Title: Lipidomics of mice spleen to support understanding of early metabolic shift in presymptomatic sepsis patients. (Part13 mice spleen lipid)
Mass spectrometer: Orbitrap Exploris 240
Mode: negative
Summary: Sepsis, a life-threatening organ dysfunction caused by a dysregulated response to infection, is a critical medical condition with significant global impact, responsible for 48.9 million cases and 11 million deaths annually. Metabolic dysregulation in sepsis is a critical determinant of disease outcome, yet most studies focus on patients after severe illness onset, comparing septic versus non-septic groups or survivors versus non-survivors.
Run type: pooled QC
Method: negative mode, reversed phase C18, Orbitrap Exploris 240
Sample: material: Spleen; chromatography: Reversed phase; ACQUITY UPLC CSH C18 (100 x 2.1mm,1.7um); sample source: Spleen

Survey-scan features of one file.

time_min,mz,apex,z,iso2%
7.63,923.139,3.7e5,1,-
7.63,819.549,3.3e5,1,-
7.64,871.184,3.0e6,1,-
7.64,828.198,3.2e5,-,-
7.65,594.123,2.1e6,-,-
7.65,505.051,1.9e6,1,-
7.65,836.543,1.7e6,1,21
7.65,829.194,1.4e6,1,69
7.65,641.106,1.2e6,-,-
7.65,952.096,8.9e5,1,57
7.65,643.106,5.8e5,-,-
7.65,900.120,5.7e5,1,-
7.65,669.065,4.3e5,-,-
7.65,917.167,4.1e5,-,-
7.65,373.045,3.8e5,-,-
7.65,1001.509,3.2e5,1,-
7.66,847.087,6.3e5,1,89
7.66,857.121,4.4e5,1,-
7.66,916.165,4.2e5,-,-
7.68,820.189,2.0e6,1,62
7.69,944.065,5.4e5,1,34
7.70,884.053,2.4e6,1,49
7.70,882.055,2.0e6,1,-
7.70,890.090,4.6e5,1,-
7.70,942.068,4.4e5,1,-
7.71,688.493,3.5e5,1,-
7.72,970.094,3.4e5,-,-
7.73,256.955,4.8e5,-,-
7.75,210.950,6.4e5,-,-
7.75,219.845,4.4e5,-,-
7.76,966.104,5.4e5,1,90
7.76,958.064,3.7e5,-,-
7.77,976.132,3.3e5,-,-
7.78,852.063,1.7e6,1,-
7.78,844.032,5.6e5,1,56
7.78,842.034,4.2e5,1,-
7.80,862.092,2.2e6,1,82
7.80,854.061,2.0e6,1,43
7.80,872.119,9.9e5,1,49
7.81,939.161,1.2e6,-,-
7.82,912.074,2.8e5,1,85
7.83,896.189,7.8e5,-,-
7.84,804.106,2.4e6,-,-
7.84,805.104,2.0e6,1,26
7.84,1007.148,1.9e6,-,-
7.84,1009.146,1.6e6,1,44
7.84,817.158,1.3e6,-,-
7.84,815.176,1.3e6,1,-
7.84,940.161,8.7e5,1,51
7.84,929.132,7.9e5,1,94
7.84,1028.049,5.5e5,1,97
7.84,935.106,4.9e5,-,-
7.84,814.539,4.3e5,1,-
7.84,956.149,4.1e5,1,82
7.84,221.025,3.5e5,-,-
7.85,898.188,9.0e5,1,32
7.85,903.155,8.9e5,1,67
7.85,896.562,6.8e5,1,-
7.85,960.058,3.4e5,1,54
7.86,932.100,1.2e6,-,-
7.86,922.076,1.0e6,1,102
7.86,1038.077,5.8e5,1,81
7.86,958.533,3.5e5,-,-
7.87,803.105,3.1e6,-,-
7.87,1008.149,1.6e6,-,-
7.87,878.591,1.4e6,1,21
7.87,863.163,1.3e6,1,68
7.87,806.495,8.6e5,1,-
7.87,934.102,8.4e5,-,-
7.87,897.188,8.2e5,-,-
7.87,868.465,6.1e5,1,-
7.88,206.973,2.5e6,-,-
7.88,773.533,3.9e5,1,-
7.88,936.453,3.6e5,1,-
7.92,1054.152,5.6e5,1,-
7.92,1102.133,3.3e5,1,58
7.95,898.150,3.7e5,-,-
7.95,595.122,3.1e5,-,-
7.96,1044.177,9.5e5,1,73
7.96,1043.178,8.4e5,-,-
7.96,967.173,7.7e5,-,-
7.96,878.125,5.3e5,-,-
7.96,1027.156,4.3e5,1,-
7.97,880.124,4.6e5,-,-
7.98,955.123,3.1e6,1,39
7.98,1025.199,2.2e6,1,-
7.98,897.151,1.1e6,-,-
7.98,440.889,4.1e5,-,-
7.99,1034.090,2.9e6,-,-
7.99,1036.088,1.1e6,-,-
7.99,1045.114,8.8e5,-,-
7.99,1092.102,8.3e5,1,-
7.99,300.044,5.2e5,-,-
7.99,879.126,5.1e5,-,-
7.99,288.936,5.1e5,-,-
8.00,836.580,7.8e5,1,-
8.00,1090.106,6.3e5,-,-
8.00,1049.119,6.1e5,-,-
8.00,1056.044,5.3e5,-,-
8.00,931.226,5.3e5,-,-
8.00,1103.050,3.3e5,-,-
8.01,1019.221,2.5e6,1,-
8.01,304.914,1.2e6,-,-
8.01,317.072,1.1e6,-,-
8.01,986.212,9.9e5,-,-
8.01,731.176,8.5e5,1,-
8.01,237.813,8.4e5,-,-
8.01,238.312,8.1e5,-,-
8.01,655.159,7.7e5,-,-
8.01,1073.180,6.4e5,-,-
8.01,1070.063,6.3e5,-,-
8.01,582.068,6.2e5,-,-
8.01,999.124,5.5e5,1,-
8.01,1079.111,5.2e5,-,-
8.01,970.164,5.2e5,-,-
8.01,238.562,4.5e5,-,-
8.01,1055.042,3.6e5,-,-
8.02,1031.093,3.0e6,-,-
8.02,952.133,2.6e6,-,-
8.02,1035.090,1.8e6,-,-
8.02,203.074,1.4e6,-,-
8.02,976.233,1.4e6,-,-
8.02,987.211,1.1e6,1,33
8.02,952.071,9.5e5,1,-
8.02,877.124,7.5e5,-,-
8.02,1071.178,7.2e5,-,-
8.02,1053.104,7.1e5,-,-
8.02,1068.064,6.9e5,-,-
8.02,759.170,6.0e5,-,-
8.02,243.053,5.7e5,-,-
8.02,242.943,5.4e5,-,-
8.02,237.805,5.2e5,-,-
8.02,595.100,5.2e5,-,-
8.02,238.055,4.7e5,-,-
8.02,238.305,4.6e5,-,-
8.02,1055.103,4.6e5,-,-
8.02,995.193,4.1e5,-,-
8.02,1078.111,3.9e5,-,-
8.03,299.043,2.7e6,-,-
8.03,669.118,2.7e6,1,53
8.03,201.071,7.2e5,-,-
8.03,238.063,7.1e5,-,-
8.03,1064.229,6.4e5,-,-
8.03,315.057,6.4e5,-,-
8.03,942.146,5.3e5,-,-
8.03,1013.233,5.0e5,1,-
8.03,248.900,4.0e5,-,-
8.04,729.178,1.4e6,1,-
8.04,1005.152,7.3e5,1,-
8.04,1063.228,5.9e5,-,-
8.04,1037.088,5.6e5,-,-
8.04,227.495,5.0e5,-,-
8.04,1034.154,4.9e5,-,-
8.04,1085.127,4.5e5,-,-
8.04,998.124,4.0e5,-,-
8.04,447.063,3.9e5,-,-
8.06,938.182,1.3e6,-,-
8.06,937.181,1.2e6,-,-
8.06,985.212,1.1e6,-,-
8.06,787.164,7.9e5,1,-
8.06,1072.179,7.3e5,-,-
8.06,1012.231,4.6e5,-,-
8.07,878.214,8.3e5,-,-
8.07,1046.115,5.2e5,-,-
8.08,203.087,2.6e6,-,-
8.08,832.511,9.2e5,-,-
8.08,464.114,8.5e5,-,-
8.08,877.213,7.4e5,-,-
8.08,995.124,6.2e5,-,-
8.08,1065.221,5.0e5,1,-
8.09,887.565,1.0e6,1,-
8.09,1087.127,4.6e5,-,-
8.09,821.177,3.7e5,-,-
8.10,799.609,8.8e5,-,-
8.11,744.051,2.3e6,1,-
8.11,654.087,2.2e6,1,22
8.11,671.098,2.1e6,1,-
8.11,744.252,8.2e5,-,-
8.11,674.097,5.8e5,-,-
8.12,653.087,2.7e6,-,-
8.12,861.182,1.2e6,1,-
8.12,595.123,5.7e5,-,-
8.13,811.127,1.1e6,1,65
8.13,714.147,3.9e5,-,-
8.14,839.185,1.2e6,1,-
8.14,820.174,9.3e5,-,-
8.14,743.026,8.6e5,-,-
8.14,865.592,7.0e5,-,-
8.14,796.598,4.8e5,-,-
8.15,743.209,2.2e6,1,-
8.15,859.184,8.8e5,1,-
8.16,901.178,9.7e5,1,-
8.16,656.090,5.9e5,-,-
8.16,814.128,3.4e5,-,-
8.16,918.206,3.2e5,1,-
8.17,790.559,5.8e5,-,-
8.17,863.183,4.4e5,-,-
8.19,854.592,1.4e6,1,-
8.19,920.082,5.9e5,1,-
8.19,866.598,3.6e5,-,-
8.19,782.494,3.3e5,-,-
8.20,936.104,1.6e6,-,-
8.20,862.598,1.1e6,1,-
8.20,958.053,5.9e5,-,-
8.20,852.573,4.4e5,-,-
8.20,982.089,3.6e5,-,-
8.21,1145.092,7.4e5,1,79
8.21,1101.050,4.5e5,-,-
8.22,828.576,3.0e6,-,-
8.22,810.566,1.6e6,1,17
8.22,960.050,6.0e5,1,-
8.22,1055.042,5.9e5,-,-
8.22,1102.052,5.8e5,1,57
8.23,892.173,1.1e6,-,-
8.23,1056.045,7.6e5,1,-
8.23,830.583,5.4e5,-,-
8.23,1059.042,2.9e5,-,-
8.24,1164.107,4.5e5,1,74
8.25,713.145,4.9e5,-,-
8.26,1050.151,2.9e6,1,82
8.26,902.113,2.4e6,-,-
8.26,892.085,2.0e6,1,95
8.26,904.111,1.3e6,1,16
8.26,937.104,7.9e5,-,-
8.26,884.053,6.2e5,-,-
8.26,970.082,4.9e5,-,-
8.26,959.055,4.8e5,-,-
8.26,968.086,4.5e5,1,-
8.26,1046.114,3.8e5,-,-
8.26,1163.106,3.7e5,-,-
8.27,445.084,8.3e5,1,28
8.27,596.100,8.0e5,1,30
8.27,877.120,7.3e5,-,-
8.27,1131.133,5.8e5,1,-
8.27,882.487,3.8e5,-,-
8.28,814.500,1.4e6,1,-
8.28,595.099,1.3e6,-,-
8.28,757.191,8.6e5,1,58
8.28,879.123,6.3e5,1,31
8.28,944.457,4.8e5,1,-
8.29,876.469,8.8e5,1,-
8.29,820.189,7.5e5,1,58
8.29,882.056,3.5e5,1,-
8.31,937.181,3.2e6,1,78
8.31,1085.128,1.4e6,1,96
8.31,793.169,1.2e6,1,95
8.31,967.174,5.6e5,1,81
8.31,1090.113,4.0e5,1,71
8.31,829.193,3.9e5,1,52
8.32,804.105,6.2e5,-,-
8.32,878.122,6.2e5,-,-
8.32,1005.166,5.3e5,1,-
8.33,1055.156,3.8e5,1,25
8.35,803.104,8.2e5,-,-
8.35,843.167,3.5e5,1,61
8.36,963.121,7.4e5,1,80
8.36,805.104,5.5e5,-,-
8.37,929.132,1.2e6,1,107
8.37,984.042,6.9e5,1,44
8.37,956.153,4.2e5,1,80
8.38,992.072,8.5e5,1,76
8.38,983.044,6.7e5,-,-
8.39,818.158,1.4e6,-,-
8.39,1007.149,1.3e6,1,68
8.39,933.128,8.2e5,1,-
8.39,982.043,6.2e5,-,-
8.39,820.153,5.8e5,-,-
8.39,730.107,2.9e5,1,-
8.40,727.108,9.7e5,1,-
8.40,954.051,2.8e5,1,-
8.43,817.157,1.8e6,-,-
8.43,819.156,1.3e6,-,-
8.44,812.544,1.6e6,1,16
8.44,729.107,5.6e5,-,-
8.44,855.132,3.1e5,1,46
8.44,821.152,3.0e5,1,-
8.44,776.522,2.8e5,1,-
8.45,803.196,8.3e5,1,57
8.45,790.537,6.1e5,1,-
8.45,840.575,5.0e5,1,15
8.45,836.541,4.7e5,1,19
8.45,853.134,3.2e5,-,-
8.45,952.052,2.9e5,1,-
8.46,740.523,2.4e6,1,13
8.47,932.154,4.0e5,-,-
8.48,840.515,3.1e5,-,-
8.48,1052.042,2.9e5,1,-
8.49,953.122,2.6e6,1,79
8.49,936.114,4.4e5,1,46
8.49,762.565,3.4e5,1,-
8.50,863.162,9.9e5,1,66
8.50,1024.090,3.5e5,-,-
8.50,1044.011,3.4e5,1,53
8.51,1097.086,9.0e5,1,86
8.51,1107.980,6.8e5,1,64
8.51,1116.011,4.0e5,1,108
8.51,1026.165,3.7e5,-,-
8.51,1071.171,3.1e5,1,79
8.51,1042.015,3.0e5,-,-
8.52,773.532,1.8e6,1,8
8.52,1105.982,5.2e5,1,-
8.54,1027.161,4.1e5,1,-
8.65,1023.092,4.1e5,-,-
8.65,1025.086,3.4e5,-,-
8.66,812.581,3.0e6,1,15
8.66,880.567,3.6e5,1,15
8.67,968.084,4.6e5,1,93
8.68,748.528,9.7e5,1,13
8.68,521.082,5.7e5,1,33
8.68,937.181,5.4e5,1,69
8.68,863.073,3.0e5,-,-
8.68,960.052,2.8e5,-,-
8.69,567.088,1.0e6,1,29
8.69,802.127,5.1e5,-,-
8.69,747.136,4.6e5,1,15
8.69,951.167,4.3e5,1,-
8.70,1026.071,7.2e5,1,105
8.70,1018.037,4.5e5,1,54
8.70,1144.136,2.9e5,1,109
8.71,1007.146,8.3e5,1,80
8.71,242.943,3.8e5,-,-
8.71,1016.037,3.2e5,-,-
8.72,947.181,1.6e6,1,67
8.72,833.189,1.2e6,1,73
8.72,801.126,6.2e5,-,-
8.72,803.125,4.1e5,1,28
8.73,1029.068,4.7e5,-,-
8.73,896.189,4.6e5,1,78
8.73,843.167,3.9e5,1,-
8.73,1037.094,3.7e5,1,41
8.74,815.178,3.6e5,1,-
8.76,836.188,4.3e5,-,-
8.77,869.165,1.1e6,1,96
8.78,879.194,7.6e5,1,74
8.78,892.176,4.9e5,-,-
8.78,778.560,4.6e5,1,16
8.78,816.576,3.6e5,1,-
8.79,891.176,4.7e5,-,-
8.79,766.537,3.1e5,1,-
8.81,906.584,4.9e5,-,-
8.81,221.842,3.9e5,-,-
8.82,913.581,5.1e5,1,24
8.83,764.523,5.9e5,1,-
8.84,207.837,3.0e5,-,-
8.86,740.523,6.7e5,1,12
8.86,219.845,5.6e5,-,-
8.87,774.544,4.8e5,-,-
8.88,1257.997,4.2e5,-,-
8.89,929.132,6.9e5,1,104
8.91,1247.103,5.0e5,1,-
8.91,1268.026,4.6e5,1,68
8.91,967.177,4.4e5,1,78
8.91,1199.120,3.8e5,1,101
8.91,1266.028,3.4e5,1,-
8.91,1122.106,3.2e5,-,-
8.92,893.155,2.9e6,1,73
8.92,803.105,1.6e6,1,67
8.92,995.077,1.4e6,1,-
8.92,1131.134,1.3e6,1,100
8.92,1148.125,4.5e5,1,101
8.92,1123.104,4.0e5,1,65
8.92,1258.996,3.0e5,1,61
8.92,1121.105,2.8e5,-,-
8.93,858.487,5.3e5,1,12
8.94,1013.088,1.7e6,1,86
8.95,790.500,2.0e6,1,14
8.95,982.428,3.0e5,1,-
8.96,852.470,1.3e6,1,15
8.96,920.457,6.6e5,1,-
8.96,1446.032,3.7e5,1,42
8.96,820.479,3.4e5,-,-
8.96,1041.078,3.0e5,-,-
8.97,854.591,2.0e6,1,17
8.97,780.471,3.6e5,-,-
8.97,1103.139,3.3e5,1,91
8.99,997.081,1.2e6,-,-
9.00,775.596,2.3e6,1,15
9.02,970.204,1.8e6,1,76
9.02,998.085,1.2e6,1,38
9.02,966.189,3.2e5,-,-
9.03,945.182,3.1e6,1,51
9.03,788.581,1.1e6,1,18
9.03,595.098,5.2e5,1,-
9.03,657.067,3.6e5,1,-
9.04,943.184,2.8e6,1,-
9.04,1006.124,2.5e6,1,72
9.04,878.591,2.0e6,1,-
9.04,202.079,1.4e6,1,-
9.04,977.172,1.1e6,1,89
9.04,863.162,1.1e6,1,75
9.04,935.203,6.0e5,1,42
9.04,746.118,5.9e5,1,42
9.04,934.205,5.8e5,-,-
9.04,933.204,5.7e5,-,-
9.04,508.122,3.0e5,-,-
9.05,745.120,7.1e5,-,-
9.06,655.068,7.5e5,1,-
9.07,889.197,1.6e6,1,82
9.07,935.112,6.3e5,1,62
9.07,752.523,5.8e5,1,19
